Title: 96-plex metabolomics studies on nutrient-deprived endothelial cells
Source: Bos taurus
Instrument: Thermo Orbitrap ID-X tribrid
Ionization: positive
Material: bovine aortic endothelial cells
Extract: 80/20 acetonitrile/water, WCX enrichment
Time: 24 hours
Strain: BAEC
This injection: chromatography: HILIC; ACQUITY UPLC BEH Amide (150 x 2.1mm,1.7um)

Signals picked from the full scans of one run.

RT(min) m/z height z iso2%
16.14 256.222 3.0e6 - -
16.20 256.222 2.9e6 - -
16.20 258.335 1.5e6 - -
16.23 232.313 7.2e6 1 -
16.26 235.187 1.6e6 - -
16.28 258.335 3.6e6 1 13
16.30 259.341 3.8e6 1 -
16.30 254.210 2.6e6 - -
16.33 257.339 1.2e6 1 11
16.56 254.210 4.5e6 - -
16.56 251.200 2.4e6 1 18
16.59 256.222 3.7e6 - -
16.90 254.983 3.4e6 - -
16.99 300.368 1.4e6 1 -
17.07 299.362 3.6e6 - -
17.64 303.401 3.4e6 - -
18.03 299.256 2.3e6 1 35
18.03 302.294 1.2e6 - -
18.06 298.250 6.6e6 1 33
18.06 297.254 1.7e6 1 31
18.16 292.378 2.0e7 1 -
18.16 293.381 1.5e6 - -
18.21 247.236 2.9e6 - -
18.24 293.410 2.6e6 - -
18.26 292.403 4.6e6 - -
18.29 295.411 6.4e6 - -
18.29 247.236 3.4e6 1 -
18.30 254.248 1.5e6 1 2
18.32 294.414 2.0e6 - -
18.32 294.405 1.7e6 - -
18.32 294.421 1.6e6 - -
18.34 295.414 1.7e6 - -
18.37 295.411 5.9e6 1 -
18.37 294.406 1.4e6 - -
18.39 292.401 2.7e6 - -
18.77 253.214 2.4e6 1 1
18.77 255.227 2.1e6 1 -
18.78 253.220 1.4e6 - -
18.81 254.304 1.6e6 - -
18.85 252.292 2.7e6 - -
18.86 297.351 2.3e6 - -
18.89 254.304 4.1e6 1 -
18.89 252.292 2.7e6 1 1
18.90 257.323 1.6e6 - -
18.99 249.270 1.5e6 1 -
19.03 248.266 1.9e6 1 2
19.03 247.260 1.4e6 - -
19.03 248.264 1.2e6 1 3
19.25 260.353 1.9e7 1 -
19.25 259.348 1.5e6 - -
19.27 260.342 1.8e7 1 -
19.27 258.324 2.7e6 1 -
19.27 258.348 2.1e6 1 -
19.27 261.345 2.0e6 - -
19.27 259.336 1.4e6 - -
19.31 250.274 1.4e6 - -
19.39 247.339 1.5e6 1 -
19.43 256.216 1.5e6 - -
19.45 256.235 1.7e6 - -
19.45 251.212 1.7e6 - -
19.45 251.193 1.7e6 - -
19.45 253.216 1.6e6 - -
19.46 251.209 2.4e6 - -
19.46 252.215 2.3e6 - -
19.46 249.184 2.2e6 - -
19.46 255.216 2.1e6 - -
19.46 250.190 2.1e6 - -
19.46 250.197 2.1e6 - -
19.46 250.206 2.0e6 1 98
19.46 252.212 1.9e6 - -
19.46 250.200 1.9e6 - -
19.46 253.206 1.8e6 1 -
19.46 250.209 1.7e6 - -
19.46 249.199 1.7e6 - -
19.46 250.203 1.7e6 - -
19.46 251.197 1.6e6 - -
19.46 255.224 1.6e6 1 7
19.46 249.202 1.5e6 - -
19.46 255.240 1.5e6 - -
19.46 250.188 1.5e6 - -
19.46 249.205 1.4e6 1 40
19.46 252.210 1.4e6 - -
19.46 251.191 2.6e6 1 3
19.46 253.200 2.1e6 1 -
19.46 256.216 1.8e6 1 -
19.46 252.197 1.7e6 1 27
19.46 253.203 1.7e6 1 -
19.46 256.240 1.6e6 - -
19.46 257.241 1.5e6 1 -
19.46 256.238 1.5e6 - -
19.46 257.244 1.3e6 1 -
19.46 254.212 1.3e6 - -
19.46 257.237 1.2e6 1 -
19.46 257.228 1.2e6 1 -
19.46 257.255 1.2e6 1 -
19.48 255.231 3.1e6 - -
19.48 255.217 2.0e6 - -
19.48 249.197 2.0e6 - -
19.48 253.222 1.8e6 - -
19.48 249.187 1.8e6 1 -
19.48 253.219 1.7e6 - -
19.48 255.237 1.6e6 - -
19.48 253.230 1.5e6 - -
19.48 252.221 1.4e6 - -
19.48 254.225 1.4e6 - -
19.48 249.194 1.4e6 - -
19.48 252.194 1.3e6 1 -
19.48 255.228 1.3e6 - -
19.48 250.185 1.3e6 - -
19.48 249.191 1.2e6 - -
19.48 256.243 1.7e6 - -
19.48 251.215 1.6e6 - -
19.48 255.234 1.5e6 - -
19.48 256.246 1.4e6 - -
19.48 254.215 1.3e6 - -
19.50 249.178 1.5e6 1 -
19.51 251.257 1.4e6 - -
19.51 251.203 1.4e6 - -
19.53 255.217 1.3e6 - -
19.64 253.304 3.5e6 1 -
19.64 254.313 2.3e6 - -
19.65 252.301 2.5e6 - -
19.69 252.298 3.0e6 - -
19.72 253.304 5.7e6 1 1
19.72 252.300 4.2e6 1 24
19.72 251.295 3.3e6 1 9
19.72 254.313 3.2e6 1 7
19.72 255.317 2.1e6 1 -
19.81 253.306 3.5e6 - -
20.83 223.342 1.2e6 - -
21.21 228.264 1.5e6 1 2
21.22 229.270 1.5e6 1 -
21.25 227.284 1.7e6 1 -
21.81 228.278 1.5e6 1 -
21.85 227.277 2.1e6 - -
21.85 222.255 2.0e6 - -
21.86 222.250 2.0e6 1 -
21.87 228.280 3.7e6 - -
21.88 228.282 3.4e6 - -
21.88 228.283 2.3e6 - -
21.89 222.250 1.8e6 - -
21.89 224.263 1.2e6 - -
21.91 226.282 1.8e6 - -
22.00 222.269 2.2e6 - -
22.00 223.273 1.7e6 1 -
22.01 225.278 3.3e6 - -
22.01 221.248 5.9e6 - -
22.01 226.282 4.3e6 1 -
22.01 221.260 2.3e6 - -
22.16 222.251 1.5e6 1 -
22.18 222.264 1.9e6 1 13
22.40 217.302 3.0e6 1 -
22.43 217.303 3.3e6 - -
22.52 219.313 2.6e6 - -
22.52 221.317 1.7e6 - -
22.57 221.317 3.5e6 1 23
22.57 216.307 1.5e6 - -
22.59 221.322 5.6e6 1 15
22.59 220.332 3.6e6 - -
22.59 218.306 3.4e6 - -
22.59 220.319 3.3e6 - -
22.59 218.319 1.6e6 - -
22.59 221.251 1.4e6 - -
22.59 219.317 1.3e6 - -
22.60 221.317 3.4e6 - -
22.60 217.286 1.3e6 1 -
22.62 221.319 5.4e6 1 -
22.62 221.335 2.9e6 1 6
22.62 218.316 1.4e6 - -
22.64 219.313 5.2e6 1 -
22.64 220.310 1.3e6 - -
22.67 221.311 3.0e6 1 -
22.67 220.323 1.3e6 1 -
22.69 221.251 8.0e6 1 2
22.69 219.232 6.0e6 - -
22.69 218.228 1.9e6 - -
22.69 221.317 1.2e6 - -
22.71 220.245 6.7e6 1 8
22.71 218.226 5.7e6 1 -
22.71 220.248 5.1e6 1 13
22.71 219.242 2.8e6 - -
22.73 222.260 2.0e6 1 -
27.24 189.706 1.8e6 - -
27.27 188.702 3.1e6 - -
27.27 190.709 1.4e6 - -
27.27 191.217 1.2e6 - -
27.28 187.695 2.6e6 - -
27.28 189.720 1.7e6 - -
27.28 188.193 1.5e6 2 -
27.28 190.725 1.4e6 - -
27.28 190.713 1.4e6 - -
27.29 186.692 3.5e6 - -
27.29 186.688 1.9e6 - -
27.29 188.191 1.4e6 - -
27.29 186.181 1.3e6 - -
27.29 185.183 1.2e6 - -
27.30 187.696 3.7e6 - -
27.30 188.200 3.6e6 - -
27.30 186.690 2.8e6 - -
27.30 190.213 2.6e6 - -
